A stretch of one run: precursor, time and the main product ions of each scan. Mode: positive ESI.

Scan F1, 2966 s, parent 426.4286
mass INTENSITY
95.0849 2
97.1013 2
104.0704 1
111.1162 2
114.0910 4
116.1066 3
123.1169 2
125.1339 2
139.0660 1
146.0800 1
257.0226 1
301.9529 1
308.3316 5
324.3624 4
326.3444 2
326.3685 2
338.3715 2
340.3565 2
366.3721 13
378.4087 9
380.3871 5
384.3829 39
396.4188 100
403.0818 1
408.4180 15
426.4290 48

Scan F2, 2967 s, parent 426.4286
mass INTENSITY
99.0210 1
123.1434 2
167.2152 1
175.1631 1
213.1259 2
227.2709 1
283.3180 3
298.3684 2
300.3027 2
314.2929 2
340.3060 2
352.4367 4
353.3313 1
366.4208 30
368.4059 3
380.4448 5
381.4602 2
384.4727 30
391.4660 8
396.4254 56
397.4090 5
398.4007 2
408.4872 53
409.3959 100
410.3485 1

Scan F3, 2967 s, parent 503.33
mass INTENSITY
109.1011 1
123.1166 2
264.2681 7
265.2719 2
335.1404 4
363.3217 2
391.2025 77
447.2649 100
503.3273 39

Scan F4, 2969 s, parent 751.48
mass INTENSITY
124.9992 1
184.0729 100
185.0764 12
647.4203 66

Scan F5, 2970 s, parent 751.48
mass INTENSITY
184.0761 19
185.1087 2
364.2573 1
365.2891 1
390.1479 1
391.3329 1
392.3759 2
393.3630 1
566.5507 2
610.5584 2
647.4693 22
663.5738 1
695.4468 1
704.5613 4
705.5316 100
732.6177 1
733.6605 6
734.6428 1

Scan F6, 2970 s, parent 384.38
mass INTENSITY
97.1007 1
156.1740 1
212.2368 10
216.2317 1
226.2155 1
240.2667 1
254.2459 1
268.2631 1
268.2991 1
296.2936 1
296.3311 1
298.3094 1
326.3775 2
327.0773 1
328.0805 5
328.3196 1
336.3622 1
354.3723 23
366.3761 3
384.3849 100

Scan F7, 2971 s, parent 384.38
mass INTENSITY
184.2153 4
198.2019 6
212.2262 23
226.2604 6
254.2825 10
268.1899 10
272.2745 4
296.3242 5
298.3143 10
310.3694 9
324.3259 5
326.4031 12
327.1786 8
328.2396 52
329.0247 4
338.3495 9
354.3957 100
356.3569 13
366.3879 87
367.3437 11

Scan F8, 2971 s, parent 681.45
mass INTENSITY
494.2512 3
495.2569 5
496.2681 5
497.2706 5
512.2625 4
513.2659 7
549.3115 3
550.3149 19
551.3177 43
552.3301 3
553.3333 8
568.3257 4
569.3297 10
605.3762 3
606.3777 20
607.3800 100
609.3957 4
624.3871 2
625.3914 8
661.4279 1
663.4430 81
681.4509 6

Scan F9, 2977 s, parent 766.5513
mass INTENSITY
184.0494 14
341.3279 2
375.1641 10
392.3661 6
403.2056 3
438.4725 3
474.3993 3
498.2603 3
503.5151 4
514.5404 3
543.5682 6
579.5438 6
580.6821 4
581.5692 26
623.4755 3
625.5355 100
626.6011 2
647.3750 5
654.6790 2
666.5456 2
668.6089 4
679.4797 68
706.6881 2
707.6248 8
708.6371 3
720.6585 5
748.6198 30
749.5386 39

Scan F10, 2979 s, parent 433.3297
mass INTENSITY
99.1103 17
109.1322 3
121.1345 4
127.1161 69
135.1669 3
141.1335 79
149.0042 50
151.1798 4
153.1227 4
167.0794 5
195.2208 3
205.2374 7
223.0776 3
275.1889 100
289.1042 93
293.1862 35
307.2255 30
321.2659 7
335.3511 6
343.0065 11
344.0324 8
345.0168 25
363.3442 8
375.3827 8
387.3635 4
397.4847 5
415.4649 70
416.2605 13

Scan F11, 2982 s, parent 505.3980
mass INTENSITY
95.0851 93
97.1007 46
99.0796 30
109.1011 53
123.1164 100
152.9855 31
180.0703 31
207.1848 65
225.2453 27
238.2679 28
275.7815 37
280.1600 35
300.2626 31
302.0363 30
454.1759 29

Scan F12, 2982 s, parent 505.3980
mass INTENSITY
123.1512 4
125.1691 3
137.0895 3
151.1869 2
193.1128 2
221.2589 3
223.1173 3
235.0158 3
249.3040 2
319.3754 2
321.3436 2
337.3646 4
361.3849 3
377.3369 2
379.2913 3
389.3431 4
405.3329 2
417.2365 3
427.3803 2
431.4949 3
449.3068 11
459.1877 5
460.3066 4
469.4304 10
475.4012 6
477.4753 3
487.5010 100
496.9192 2

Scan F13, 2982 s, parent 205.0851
mass INTENSITY
91.0502 60
94.9596 65
114.9565 69
132.9943 63
135.1167 91
149.1322 100
168.9711 72
177.0890 77

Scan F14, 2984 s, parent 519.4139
mass INTENSITY
109.0578 2
123.0852 4
124.9875 3
151.1148 4
165.1782 4
193.1235 3
235.2807 3
247.2941 2
249.1682 3
309.3682 3
323.1330 2
326.3004 3
337.3348 3
355.1908 6
365.3771 3
377.3297 4
393.3285 3
406.0647 3
407.2633 5
432.3838 3
435.4027 4
445.3903 3
459.4673 4
461.4824 7
463.4765 17
483.4441 6
501.4534 100
502.4535 9

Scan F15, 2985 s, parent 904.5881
mass INTENSITY
232.2062 14
284.2670 9
305.1436 12
309.2102 21
341.3019 10
344.2700 11
354.4232 26
477.3841 9
537.3559 11
539.3511 12
551.3361 10
573.3635 9
603.2607 8
611.7635 23
635.2538 9
644.5344 9
791.5936 15
823.7440 12
828.7794 9
830.4442 8
841.5197 11
845.5853 18
846.5538 12
852.8500 9
858.6705 10
860.9058 8
886.6410 100
887.7009 56

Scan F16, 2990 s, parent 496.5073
mass INTENSITY
155.1761 2
156.1504 2
184.2106 3
228.0894 3
268.3182 2
300.3434 4
353.3938 2
381.3475 2
382.8545 2
383.9719 3
396.4700 2
408.3136 2
422.4671 2
436.5266 9
439.3617 9
440.2418 68
441.2033 10
449.0819 2
450.5160 2
451.3593 2
454.4113 2
460.5396 8
461.4445 3
464.7054 2
478.4902 54
479.4479 100
480.5161 2
487.8893 2

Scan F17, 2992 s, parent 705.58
mass INTENSITY
184.1201 100
185.0697 27
186.0670 11
686.6485 4
687.7709 13

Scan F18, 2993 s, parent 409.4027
mass INTENSITY
95.0851 100
97.1007 72
99.0798 31
107.0852 21
109.1008 100
111.0805 19
111.1164 60
113.0959 12
121.1008 44
123.1166 89
125.0958 20
125.1316 17
135.1165 26
137.1322 45
139.1112 23
149.1324 37
151.1480 28
153.1269 14
163.1475 26
165.1626 14
181.1591 12
327.2278 36
339.2335 14
353.0934 64
366.4096 37
367.2283 22
367.4125 13
377.3872 15

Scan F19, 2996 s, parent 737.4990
mass INTENSITY
184.1358 52
185.1075 6
340.1740 4
354.3457 5
387.2295 4
482.2410 7
483.4116 31
520.5623 5
549.5474 4
551.5938 13
552.5649 100
595.8594 9
623.3005 10
633.5052 5
639.6620 9
643.4481 4
647.4833 4
652.7651 5
661.6678 12
677.4940 8
678.6277 38
679.5062 98
681.6120 12
691.6594 14
702.7198 9
718.7249 4
719.6807 9
720.4447 9

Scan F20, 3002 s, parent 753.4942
mass INTENSITY
91.0654 1
95.0841 2
102.1282 1
108.0016 1
124.9991 3
146.9815 22
161.1318 2
184.0730 100
185.0763 12
186.0768 2
216.8444 1
222.8121 2
232.7788 2
277.0820 2
309.2836 2
353.2358 2
430.1071 1
460.8383 1
547.4729 4
548.4748 7
569.4538 10
570.4562 16
636.5562 2
647.4221 3
648.4235 5
649.4272 23
694.4487 3
724.2166 2

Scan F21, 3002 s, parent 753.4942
mass INTENSITY
184.0643 24
185.0518 8
364.4390 2
365.3802 3
392.4412 4
393.3826 6
548.5620 3
555.4311 3
569.5697 10
570.6270 21
583.8029 2
611.5870 3
612.6761 6
647.3547 6
648.5742 3
649.5816 8
677.5737 4
680.7327 5
693.5491 60
694.6345 100
695.5912 16
697.6248 4
705.5899 6
706.5802 15
707.6291 79
734.7310 4
735.6270 13
736.6017 13

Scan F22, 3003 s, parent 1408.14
mass INTENSITY
367.2312 2
685.6741 3
686.6672 3
703.7452 90
704.6874 100
705.6347 27
717.6763 3
718.6901 4
719.6830 1
807.7910 1
886.7640 51
887.7631 76
888.7351 23

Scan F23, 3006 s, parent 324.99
mass INTENSITY
309.9612 1
324.9856 100

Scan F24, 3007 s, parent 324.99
mass INTENSITY
95.1300 6
123.1659 8
135.1767 9
139.1808 6
141.1441 5
149.1704 4
155.1975 5
169.1203 4
171.2012 5
182.1692 3
199.2012 8
207.2495 4
211.2203 4
223.2363 6
239.2657 4
241.2217 9
253.3038 3
255.3091 11
267.3344 19
269.2431 9
280.2930 8
283.3032 5
289.2418 36
291.2768 5
293.2681 4
295.3428 6
306.2562 13
307.2563 100

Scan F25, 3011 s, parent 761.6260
mass INTENSITY
184.0309 69
185.1428 9
255.1907 2
301.2510 2
309.3528 3
442.4387 2
483.4531 12
505.3976 4
575.6203 8
576.5625 100
577.7018 5
578.6442 2
601.5525 2
620.7195 7
621.6464 4
634.5714 2
649.5807 2
662.9673 2
685.7057 2
702.4070 10
703.7314 15
705.5856 2
710.9095 4
719.6662 4
726.8323 3
732.7296 3
743.7941 28
744.7279 20

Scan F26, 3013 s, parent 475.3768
mass INTENSITY
83.0933 7
85.0997 20
99.0713 32
141.1327 37
149.1155 10
166.9859 6
169.1563 16
191.1662 3
192.1893 3
193.1983 2
289.1056 42
293.2181 2
302.0734 3
303.1439 30
307.1773 35
317.2460 21
321.1939 21
335.2581 20
349.2534 5
363.2099 10
377.4624 5
391.3070 4
405.3550 4
417.4111 10
419.2333 100
431.4067 3
457.4509 39
458.3787 4

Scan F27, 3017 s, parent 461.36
mass INTENSITY
85.1137 35
113.1147 9
141.0950 78
149.0997 16
155.1289 60
166.9935 3
175.1411 1
195.1070 8
287.8674 1
289.1010 100
289.7219 3
303.1010 90
307.2570 34
319.8701 1
321.2097 30
339.3473 2
349.2271 2
403.4437 2
433.4944 1
443.4478 13
444.4173 3
445.2582 4

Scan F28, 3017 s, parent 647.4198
mass INTENSITY
423.1706 1
479.2335 6
535.2961 34
591.3588 50
647.4210 100

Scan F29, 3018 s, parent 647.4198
mass INTENSITY
479.2526 3
535.3076 11
591.3693 100
592.1186 3

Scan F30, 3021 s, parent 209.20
mass INTENSITY
100.1116 16
139.1228 6
149.0231 2
152.1432 1
153.1383 2
166.1584 1
182.1900 9
209.2008 100

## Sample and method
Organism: Homo sapiens
Acquired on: LTQ Orbitrap Velos
Study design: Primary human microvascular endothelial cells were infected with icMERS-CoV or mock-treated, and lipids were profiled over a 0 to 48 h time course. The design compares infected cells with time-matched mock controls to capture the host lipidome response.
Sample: time: 24 h; extract: MPLEx chloroform phase (lipids); treatment: mock infection; material: primary human microvascular endothelial cells; method: lipidomics, positive mode, HSS T3 column, LTQ Orbitrap Velos
Data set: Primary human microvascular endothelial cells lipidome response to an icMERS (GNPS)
